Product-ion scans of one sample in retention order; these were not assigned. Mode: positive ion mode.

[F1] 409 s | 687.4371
131.0755:8 183.2034:7 221.1346:6 239.1468:7 250.0186:7 255.2245:22 256.2376:7 283.2649:18 284.2671:12 285.1393:8 337.1068:8 415.1951:11 433.3395:7 498.1264:9 654.9154:6 676.9244:6 685.4131:7 687.4309:100

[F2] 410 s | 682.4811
100.9879:8 171.1387:9 236.8856:8 255.2332:100 256.2345:13 270.9809:8 283.2662:25 283.3192:7 405.8176:7 464.2452:8 665.4456:41 665.6844:9 666.4422:19 672.9331:18 675.4421:11 675.9272:12 679.4301:8 682.4748:54

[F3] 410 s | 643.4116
137.0626:8 151.0953:8 186.1003:6 227.2009:7 255.2418:7 277.1058:8 283.2608:21 415.1707:7 502.8676:7 513.7146:9 601.6012:8 631.9049:7 640.4472:7 641.7082:8 643.4019:100

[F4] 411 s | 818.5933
132.1018:5 133.0899:8 178.1131:5 211.0179:7 255.2327:82 256.2331:24 283.2666:24 295.0779:5 662.3500:6 723.8836:5 747.9371:7 768.2288:7 779.9222:5 787.3856:5 802.5668:8 816.0174:11 816.5101:19 818.5854:100

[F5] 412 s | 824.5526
107.9674:12 243.1940:11 251.0415:10 255.2284:14 256.2381:17 283.2627:35 402.7080:10 595.3270:33 596.3331:31 642.4091:11 709.4337:11 764.6951:11 783.9417:11 820.4996:15 820.5731:14 821.5996:20 822.6127:12 824.5475:100

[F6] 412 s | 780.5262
233.1766:12 255.2389:11 283.2633:30 311.2916:15 418.3940:11 551.3070:17 628.4820:14 674.0057:11 715.7016:11 749.3409:12 765.8229:12 771.4617:13 774.9985:11 775.3596:11 776.4931:14 776.5745:11 778.7625:12 780.5160:100

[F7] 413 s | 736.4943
175.0958:7 177.1168:8 178.1157:6 207.0168:7 219.1260:7 226.9524:7 262.9803:7 283.2650:12 308.8547:8 507.2761:14 725.5266:7 728.4481:8 732.4296:8 732.5364:12 733.4594:11 734.0824:8 734.9445:7 736.4882:100

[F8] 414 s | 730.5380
95.0850:9 133.0844:13 155.0705:6 177.1124:8 255.2303:100 256.2329:25 257.2440:6 272.8629:6 283.2640:21 284.2660:7 287.9562:5 416.4358:6 431.3265:5 713.5048:26 714.5043:10 715.5054:6 727.9666:8 730.5272:95

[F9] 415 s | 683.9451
133.0870:16 177.1104:8 199.0950:9 255.2320:100 256.2358:22 269.9250:5 283.2614:11 284.2705:7 285.2593:5 426.2463:6 481.1634:6 483.7923:6 579.6520:5 673.4272:6 673.9278:5 681.4627:9 681.9660:10 683.9388:12

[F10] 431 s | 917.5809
137.0580:17 171.1350:44 227.1996:100 228.2030:20 311.2912:19 525.9306:22 526.2772:17 755.2457:20 833.5142:18 857.4408:24 858.5356:19 867.9167:26 887.4832:21 900.1852:20 914.5844:54 915.0947:44 915.6069:47 917.5760:53

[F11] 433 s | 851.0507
133.0856:28 171.1381:26 177.1178:15 199.1913:11 215.1716:12 227.2005:79 228.2034:11 311.2914:17 337.1030:11 375.2100:15 560.3479:12 704.8809:11 731.6115:11 809.5016:12 826.3661:10 845.3455:12 848.5614:61 849.0588:100

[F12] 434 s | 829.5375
131.0687:9 133.0839:14 171.1387:37 199.1631:13 200.1719:14 221.1395:9 227.2018:100 228.2020:12 251.1518:10 305.1537:14 311.2905:16 503.3229:11 786.4486:9 825.9154:9 826.5406:37 827.0497:53 827.5466:38 827.9885:11

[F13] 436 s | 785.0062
133.0811:10 171.1383:51 199.1674:11 200.1699:13 227.2007:100 228.2021:13 283.2625:15 309.2742:10 311.2952:25 338.1042:11 480.2393:9 744.2171:10 774.0118:14 774.5030:14 781.9473:11 782.5148:41 782.8174:11 783.0176:64

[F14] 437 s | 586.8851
274.1355:9 283.2623:70 284.2681:34 311.2954:24 391.1896:9 435.2209:13 567.3003:9 575.8860:36 576.0714:9 576.3946:20 576.9139:9 577.3951:12 578.8587:10 583.3671:13 584.3995:100 584.4778:31 584.8998:59 586.8796:97

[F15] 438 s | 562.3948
122.0630:10 131.0695:13 139.0835:7 144.0700:9 195.1186:7 199.0989:8 227.1964:13 283.2622:100 284.2681:23 299.3054:7 305.1554:8 307.9994:8 553.8771:30 554.3672:22 556.3546:14 557.3438:8 560.4878:9 562.3886:73

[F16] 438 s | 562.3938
276.9073:7 283.2637:71 284.2660:31 312.9773:6 415.3369:8 415.4666:7 415.7747:6 479.2419:8 542.8293:6 543.9648:7 552.9369:6 553.8748:23 554.3881:17 554.8765:12 556.3554:19 556.8586:10 559.6988:7 562.3914:100

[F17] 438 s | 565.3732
99.0453:15 126.0599:8 274.1584:10 283.2628:100 283.3260:9 284.2658:26 360.2205:10 391.1854:20 553.8724:9 554.3665:20 554.4386:9 554.8825:16 556.3472:35 559.1862:11 562.3874:62 562.8870:58 563.3937:45 565.3687:38

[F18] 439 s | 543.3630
109.1003:10 283.2618:100 284.2670:43 311.2863:9 481.3203:6 490.3166:7 512.3683:6 531.8579:26 532.3631:8 532.9986:6 534.3391:26 534.8438:7 540.3684:27 540.4414:24 540.8717:27 540.9688:7 541.3774:13 541.4540:14

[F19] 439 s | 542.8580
133.0851:8 134.0881:6 283.2621:85 284.2649:11 285.2657:7 524.4287:8 525.9445:7 531.8613:35 532.3626:25 532.8614:8 533.3647:8 534.3385:27 534.8446:20 535.3430:17 540.3770:64 540.4349:7 540.8777:46 542.8536:100

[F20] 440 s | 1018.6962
133.0885:13 281.2450:9 283.2642:59 284.2655:31 285.2722:7 556.5379:7 558.6693:7 569.6721:8 589.2502:10 597.3179:9 735.4565:7 786.4316:12 855.0094:8 859.4799:8 951.8538:8 957.4376:9 1015.9538:8 1018.6855:100

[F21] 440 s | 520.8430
82.9266:7 100.0531:8 283.2641:100 293.6758:7 304.1385:9 371.2502:7 391.2365:7 415.7707:7 487.7491:7 509.8481:28 510.3456:31 512.3275:22 512.8254:29 513.8382:9 516.8922:8 518.3676:16 518.8625:40 520.8406:45

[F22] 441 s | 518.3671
137.0605:6 217.1089:7 238.0961:7 267.2632:6 283.2641:100 284.2679:37 309.9635:6 311.3055:6 337.7024:6 391.7246:6 451.9654:7 491.8326:6 509.8499:34 510.3473:24 510.8511:19 511.3792:6 512.3291:20 512.8243:30

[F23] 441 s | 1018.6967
228.2062:6 267.0259:6 283.2646:100 284.2672:22 360.8399:5 384.1922:6 456.2274:6 467.5717:5 536.6544:7 569.4034:6 679.8560:7 701.8816:6 768.4054:6 904.5699:6 947.3942:7 997.1957:7 1001.6618:7 1018.6860:66

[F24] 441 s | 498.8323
122.1158:9 133.0869:10 230.1152:10 259.1097:9 283.2620:100 284.2658:30 285.1664:9 294.1600:9 316.1864:10 340.1822:12 487.8364:19 488.3349:12 490.3179:43 490.8090:21 491.3169:13 496.3474:23 496.4230:28 498.8255:52

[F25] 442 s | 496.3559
155.0804:14 197.2293:8 244.1250:9 283.2617:100 285.2804:7 296.1443:7 327.1469:7 338.7369:8 347.2348:7 360.2168:7 419.8468:7 437.2845:8 487.8404:15 488.3313:14 490.3195:13 490.8188:13 491.3090:7 496.3549:14

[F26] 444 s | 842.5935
99.0415:5 131.0734:3 133.0840:6 265.1710:5 283.2635:70 284.2659:15 312.3203:4 341.1676:4 347.0351:3 517.3177:3 722.9429:4 766.4284:4 797.3532:4 825.5580:14 826.5580:5 827.5523:8 840.5059:5 842.5878:100

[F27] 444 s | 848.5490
227.2013:13 283.2681:12 305.1521:5 311.2959:12 312.2953:9 398.9548:5 469.7583:6 583.2673:5 591.2930:19 741.4434:5 774.8561:6 786.5885:6 811.0989:6 833.8368:6 841.5669:8 844.0502:8 846.0926:5 848.5397:100

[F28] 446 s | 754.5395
117.0935:6 177.1116:6 199.9865:6 283.2616:100 284.2679:20 305.1660:8 311.2924:6 456.7586:6 567.3358:6 627.0327:6 712.4558:7 717.0588:6 737.5070:39 738.5110:11 739.4797:6 742.9763:6 752.7956:7 754.5290:54

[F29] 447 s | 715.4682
134.0904:6 255.0581:5 255.2290:4 284.2604:4 311.2960:11 333.0057:5 349.1827:5 416.2616:6 435.7561:6 459.2303:7 499.3389:5 558.1810:5 585.3575:5 695.4820:11 708.9745:12 709.4976:7 711.4523:5 715.4630:100

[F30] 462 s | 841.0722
111.0422:10 131.0754:9 133.0843:17 135.1144:9 144.1820:9 151.1125:9 171.1398:19 199.1705:44 227.2008:16 228.2068:14 243.1628:11 255.2292:33 256.2386:18 730.3967:9 801.4724:9 832.0634:16 836.5302:10 841.0617:100

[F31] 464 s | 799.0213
133.0884:13 134.0949:7 171.1353:22 177.1140:7 199.1688:44 227.2021:44 255.2312:18 256.2360:13 299.2555:13 531.3442:9 549.4967:11 619.4100:7 742.2493:8 788.0168:9 794.7382:9 796.5367:100 797.0338:84 799.0148:75

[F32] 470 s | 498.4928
107.9675:7 110.1016:6 117.0913:6 123.1175:8 138.9640:6 207.0741:6 225.8546:6 227.2007:26 339.7990:7 367.2658:7 387.7956:6 396.6943:6 430.7571:6 436.7984:7 451.3613:6 455.7943:6 463.4151:6 498.4893:100

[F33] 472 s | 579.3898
107.9696:11 255.2361:42 311.2940:100 312.2971:41 313.2958:14 426.7394:10 426.8010:12 442.8737:10 567.8890:21 568.3930:17 568.8965:24 569.3975:14 570.3725:25 576.4044:46 576.4742:11 576.9059:74 577.4060:38 579.3836:49

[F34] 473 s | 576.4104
133.0827:10 227.2008:6 243.9388:7 262.8902:6 311.2949:100 312.2965:15 382.2367:6 393.2122:6 515.0997:6 530.2671:6 561.5682:6 567.8835:36 568.3912:13 568.8949:13 569.6346:6 570.3669:7 570.8722:15 576.4022:84

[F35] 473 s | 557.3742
133.0871:13 172.1358:5 311.2938:100 312.2978:27 340.6830:6 407.2693:9 503.2652:5 504.2335:5 545.8828:13 546.3755:13 546.8765:9 548.3501:35 548.8598:11 549.3515:12 554.3915:42 554.8951:40 555.3962:43 557.3702:46

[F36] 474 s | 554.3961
133.0835:19 171.1354:15 221.1498:8 227.1998:38 228.2107:8 265.1613:10 311.2951:91 312.2981:36 343.2456:8 540.5119:10 545.8751:50 546.3750:42 546.8913:9 548.3554:11 548.8598:9 550.4720:9 552.5427:14 554.3917:100

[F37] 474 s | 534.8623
113.0564:10 133.0856:14 227.2002:14 311.2930:89 312.3000:38 349.1755:12 382.2174:9 405.0497:9 409.2540:9 523.8666:19 524.3693:35 526.3460:18 526.8453:20 527.3555:17 532.3156:9 532.3763:48 532.8781:30 534.8575:100

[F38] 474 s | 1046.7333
137.1118:6 171.1397:11 227.2021:17 311.2934:100 312.3006:26 313.3014:8 314.8481:5 355.3210:6 551.8910:6 863.3672:6 897.7845:6 926.0797:6 928.5558:7 965.6382:7 985.6902:5 1004.0953:6 1044.6980:20 1046.7200:79

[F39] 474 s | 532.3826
109.0299:9 109.1005:8 123.1198:8 173.0840:9 205.1960:8 221.1350:8 311.2958:100 312.2973:42 515.3616:8 523.8661:45 524.3651:21 524.8704:12 525.2159:8 526.3422:35 526.8467:19 527.3504:15 529.3452:8 532.3755:56

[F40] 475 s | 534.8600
227.2006:9 311.2943:100 312.2999:16 313.3063:8 323.8867:6 365.1279:6 384.1906:7 426.7970:6 523.8624:34 524.3696:36 525.3693:8 526.3428:26 526.8430:23 527.3476:18 531.3729:7 532.3758:79 532.8815:34 534.8557:94

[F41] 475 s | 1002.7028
125.0932:5 133.0863:4 155.0756:4 171.1383:22 227.2024:44 228.2022:8 229.2055:10 283.1825:4 311.2954:69 312.3001:25 417.1750:4 437.2309:4 922.5677:4 954.5865:4 985.6693:5 986.6943:5 1000.6730:56 1002.6946:100

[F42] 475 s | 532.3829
117.0870:9 133.0844:9 289.1656:9 305.1660:8 311.2972:100 312.2944:20 314.2945:9 323.9439:8 452.3715:10 523.7361:9 523.8629:20 524.3694:24 524.8666:17 526.3418:15 526.4103:8 526.8381:18 527.3439:12 532.3790:37

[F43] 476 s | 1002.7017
95.0852:4 227.1979:9 228.2021:3 287.1500:3 295.1193:3 310.2369:4 311.2947:100 312.2981:26 313.2987:6 569.3150:3 627.2172:4 827.7458:4 983.8875:4 985.6635:8 986.6829:6 992.0739:3 1000.6891:18 1002.6948:98

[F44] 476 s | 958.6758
113.0628:5 127.1115:5 127.1496:5 155.0682:7 171.1398:20 199.1707:8 227.2007:36 228.2015:9 309.7118:5 311.2953:100 312.3012:25 312.8512:6 366.0023:5 941.6447:9 942.6599:10 955.2377:5 956.6498:38 958.6656:98

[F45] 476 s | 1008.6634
206.0400:12 227.1992:34 255.2342:14 284.2643:12 311.2934:31 312.2962:14 407.8958:12 569.2997:12 723.9754:13 972.0496:13 977.1018:13 1000.6305:17 1003.6931:16 1004.7092:23 1005.6309:30 1005.7084:18 1006.6381:14 1008.6545:100

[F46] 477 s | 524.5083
199.1684:30 200.1945:11 220.9310:7 227.2020:28 228.2048:6 311.3037:7 353.8536:6 479.3914:7 491.7975:7 521.2302:6 524.5037:100

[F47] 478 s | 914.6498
100.0517:3 111.0444:3 171.1402:8 172.1404:5 199.1692:4 227.1997:15 255.2281:3 283.2660:4 311.2945:86 312.2977:19 313.2989:4 897.6191:8 898.6129:6 911.6253:3 912.1100:3 912.6209:22 913.1177:4 914.6424:100

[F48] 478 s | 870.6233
111.0477:5 135.1192:5 203.1251:6 218.1061:6 227.1982:15 255.2372:5 260.1797:6 287.1507:5 311.2950:98 312.2981:30 313.3005:9 509.3806:5 591.2932:6 595.1678:5 786.9509:6 853.5928:13 868.5856:10 870.6138:100

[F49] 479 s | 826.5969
227.1999:9 255.2266:7 311.2951:67 312.2966:13 313.3031:5 386.9195:6 617.7084:5 630.0734:6 644.7197:7 657.8148:5 674.8478:5 675.7881:5 731.0377:6 809.5620:13 810.5717:4 820.8390:6 822.5430:8 826.5919:100

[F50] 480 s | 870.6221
95.0502:8 111.0445:8 171.1401:11 172.1409:8 199.1667:21 227.2008:41 255.2325:15 311.2952:64 312.2983:49 441.2704:7 853.5866:23 854.5944:10 859.5662:8 860.5536:9 866.0915:10 868.5948:30 869.0839:9 870.6166:100

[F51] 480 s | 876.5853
134.0928:9 195.1326:10 227.2023:24 228.2160:9 283.2594:15 569.2979:8 663.4304:8 708.5342:9 732.4894:8 868.5587:8 869.5822:14 870.5296:10 870.5909:8 872.6285:8 873.5581:52 873.7850:8 874.5594:29 876.5782:100

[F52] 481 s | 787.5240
129.9899:5 135.0938:5 199.1663:4 213.9538:5 311.2899:7 312.3046:5 325.0648:5 503.2470:8 504.2693:6 574.4373:5 666.9993:5 673.6550:6 727.9819:5 759.3228:6 780.0615:5 783.5683:5 784.5692:6 787.5162:100

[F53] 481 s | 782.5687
99.0464:6 175.1353:6 177.1168:7 183.1363:5 199.0961:6 221.1378:6 236.1520:6 243.1290:5 310.3031:6 311.2964:89 312.2987:30 495.4636:6 702.6401:5 757.3733:6 765.5342:56 766.5418:16 767.5350:6 782.5615:100

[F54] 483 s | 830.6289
133.0878:14 134.9967:5 171.1329:5 227.1992:34 228.2033:8 280.8551:6 311.2948:89 312.2953:26 332.0992:6 375.2026:8 471.8501:6 540.8165:5 629.3520:8 813.5905:17 824.0441:9 824.5458:12 825.5532:5 830.6191:100

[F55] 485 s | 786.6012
133.0863:9 227.1999:23 265.1612:5 311.2939:81 312.2987:22 437.2141:5 545.3433:6 570.8405:5 572.3948:5 762.4594:5 769.5653:26 770.5778:12 780.0201:10 780.5222:7 782.4564:5 782.5498:5 783.1572:5 786.5938:100

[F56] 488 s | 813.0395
97.1061:5 109.1019:5 133.0881:8 177.1133:5 227.2012:100 228.2058:15 239.1496:8 255.2300:11 287.1496:7 334.7205:5 399.2681:5 537.4809:7 619.4041:11 726.2235:5 802.0388:8 809.9838:6 810.5464:32 811.0507:24

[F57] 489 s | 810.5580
111.0432:6 133.0865:11 225.2217:6 227.2010:100 228.2039:17 229.2061:11 243.1235:11 255.2296:8 287.1541:5 355.2460:5 399.2659:11 481.2595:6 799.6959:5 802.5300:6 803.5440:6 807.0328:7 809.0278:9 810.5483:84

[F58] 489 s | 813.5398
133.0854:8 177.1125:7 199.1678:5 227.2006:100 228.2065:8 229.2059:10 255.2322:7 271.2203:4 287.1451:4 443.2795:5 619.4022:6 803.0259:5 804.5083:6 810.5480:51 811.0527:41 811.5497:25 811.7784:6 813.5303:44

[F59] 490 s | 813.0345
133.0866:6 137.0684:5 183.1723:5 199.1675:14 227.1996:100 228.2058:31 255.2278:9 283.1769:5 331.1736:5 375.2049:4 460.2788:5 802.0189:5 803.0501:6 810.5491:71 810.9113:5 811.0480:49 811.1718:5 813.0286:62

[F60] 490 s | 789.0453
109.1025:4 133.0876:12 177.1120:5 199.1701:7 227.0872:4 227.2002:100 228.2018:13 233.1491:5 243.1246:10 255.2303:9 261.1393:4 271.2211:5 437.2473:5 780.0276:9 780.3218:4 785.5634:8 786.5527:6 789.0359:32

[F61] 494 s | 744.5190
131.0733:8 171.1376:9 181.0973:9 227.2004:100 228.2069:12 229.2063:11 277.9143:8 283.2577:13 482.2633:8 551.3163:8 736.5028:24 737.0019:8 738.4741:10 738.9874:12 739.4878:8 740.1066:8 742.4559:14 744.5087:91

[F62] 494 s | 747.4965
99.0435:9 133.0850:16 159.1048:7 172.1331:7 199.1700:11 227.2009:100 228.2070:26 255.2322:11 271.2326:7 371.8138:10 459.8058:7 653.3267:7 735.9995:14 744.5097:25 745.0109:35 745.1163:10 745.5170:26 747.4895:44

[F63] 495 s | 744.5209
133.0868:12 155.0694:7 199.1723:9 201.1775:6 227.2005:100 228.2051:20 255.2321:7 261.1344:6 487.3326:6 594.8575:6 619.4041:8 721.7994:7 735.9979:9 736.4896:11 738.9672:10 741.3513:6 741.4929:12 742.1689:8

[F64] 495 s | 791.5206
111.0466:8 155.0719:10 175.1012:7 227.2006:100 228.2033:17 243.1260:8 255.2330:12 283.2639:26 575.3716:8 749.4424:13 749.9672:7 780.0281:13 781.0255:9 781.5433:8 788.5344:58 789.0409:53 789.5435:55 791.5135:53

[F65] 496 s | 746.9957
109.0994:8 133.0875:10 199.1682:11 227.1999:100 228.2054:9 255.2328:7 481.2751:7 551.4000:6 692.0713:5 713.3680:5 735.9942:9 736.4981:19 737.4997:7 738.4724:7 744.4232:6 744.5099:71 745.0099:62 746.9862:92

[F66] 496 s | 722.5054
103.0583:10 107.9674:15 152.0991:9 219.1247:9 227.2000:100 228.2051:29 229.2053:12 255.2262:17 321.8643:10 423.8116:10 704.4486:9 713.9790:20 714.4954:15 716.9479:16 719.1237:11 720.4891:10 720.7896:10 722.4962:75

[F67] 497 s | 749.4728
133.0852:8 183.1740:10 227.1981:57 228.2042:9 255.2312:13 399.2684:7 400.2741:8 424.2581:6 737.4803:7 738.4602:8 738.9755:12 745.5413:9 746.0102:7 746.4457:9 746.9881:57 747.4890:56 747.8286:7 749.4627:100

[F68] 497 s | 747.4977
127.0799:7 133.0851:10 134.0858:6 199.1730:10 227.1995:100 228.2056:25 255.2321:9 256.2406:8 284.2664:11 399.2781:6 706.8943:6 736.0054:10 737.4888:7 738.9730:11 744.5101:66 745.0164:42 745.5081:38 747.4905:57

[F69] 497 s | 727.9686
199.1643:14 201.1013:10 218.9201:10 221.1319:9 227.2013:57 228.2037:20 352.8143:9 445.2783:10 485.2849:10 559.7369:10 716.9740:17 717.4684:15 718.4273:11 724.9768:100 725.0611:11 725.4750:63 725.9744:39 727.9583:52

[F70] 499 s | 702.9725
96.0900:10 111.0486:8 133.0817:9 217.1059:12 227.2006:80 228.2064:19 255.2368:26 292.9235:8 311.2915:10 654.6310:9 691.9728:19 692.4627:21 693.1023:8 694.4617:10 695.8215:9 700.4873:78 700.9881:77 702.9643:100

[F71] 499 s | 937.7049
111.0486:9 227.2012:81 228.2011:15 242.8531:10 255.2333:58 256.2454:10 283.2636:100 284.2656:17 312.3039:10 817.3900:12 842.8163:9 863.2264:10 907.8135:10 916.8633:12 919.6631:12 919.7793:11 935.1261:14 935.6143:10

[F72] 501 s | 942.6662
141.1143:11 171.1589:12 200.1719:12 283.2678:11 284.8541:11 312.3024:14 575.0040:11 585.2852:11 636.6471:12 685.4208:12 714.4518:15 853.6672:11 859.5093:14 937.3602:12 937.7030:18 939.7248:19 940.6431:14 942.6614:100

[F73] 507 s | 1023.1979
133.0849:11 155.0754:10 199.0947:9 199.1686:9 219.1288:9 221.1406:8 227.2016:100 228.2044:19 255.2324:62 256.2365:14 283.2615:22 311.2966:11 849.5824:8 893.0656:8 1020.6946:15 1020.8218:24 1021.2139:9 1023.1830:45

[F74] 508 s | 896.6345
95.0830:15 184.8891:11 199.1695:55 227.1999:100 228.2020:13 255.2291:20 256.2346:12 283.2615:32 891.6755:9 892.5938:12 892.6737:26 893.0626:15 893.5759:30 893.6769:19 894.0748:15 894.7570:17 895.1323:10 896.6294:99

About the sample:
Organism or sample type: Homo sapiens
MS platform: maXis
Study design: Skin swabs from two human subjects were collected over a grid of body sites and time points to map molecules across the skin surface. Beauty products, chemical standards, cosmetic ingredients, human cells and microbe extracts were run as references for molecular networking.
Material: skin swab
Data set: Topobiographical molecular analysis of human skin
